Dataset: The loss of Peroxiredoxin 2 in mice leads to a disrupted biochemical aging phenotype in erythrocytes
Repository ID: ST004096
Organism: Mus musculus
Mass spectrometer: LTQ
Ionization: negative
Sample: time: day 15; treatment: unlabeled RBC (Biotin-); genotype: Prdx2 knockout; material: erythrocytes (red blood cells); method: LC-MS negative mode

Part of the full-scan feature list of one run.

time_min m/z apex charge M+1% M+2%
0.69 699.9 1.3e4 - - -
0.69 726.0 1.2e4 - - -
0.69 304.1 1.2e4 - - -
0.69 273.0 1.2e4 - - -
0.69 746.1 1.2e4 1 71 -
0.69 680.5 1.2e4 - - -
0.69 436.6 1.2e4 - - -
0.69 787.6 1.2e4 - - -
0.69 861.6 1.1e4 - - -
0.69 387.9 1.1e4 - - -
0.69 914.5 1.1e4 - - -
0.69 852.5 9.4e3 - - -
0.69 643.1 9.1e3 - - -
0.69 696.3 7.5e3 - - -
0.69 836.0 7.1e3 - - -
0.69 904.7 6.9e3 - - -
0.69 704.8 1.3e4 - - -
0.69 716.9 1.3e4 - - -
0.69 525.1 1.3e4 - - -
0.69 818.0 1.2e4 - - -
0.69 596.7 1.2e4 - - -
0.69 770.7 1.2e4 1 75 -
0.69 766.0 1.2e4 - - -
0.69 783.6 1.2e4 - - -
0.69 888.4 1.1e4 - - -
0.69 822.1 1.1e4 - - -
0.69 602.8 1.1e4 - - -
0.69 684.9 1.1e4 - - -
0.69 601.0 1.1e4 - - -
0.69 298.8 1.0e4 - - -
0.69 736.6 1.0e4 - - -
0.69 413.8 1.0e4 - - -
0.69 891.6 1.0e4 - - -
0.69 362.8 9.4e3 - - -
0.69 589.7 9.2e3 - - -
0.69 769.4 9.1e3 - - -
0.69 929.3 9.0e3 - - -
0.69 831.8 9.0e3 - - -
0.69 669.9 8.8e3 - - -
0.69 848.4 8.6e3 - - -
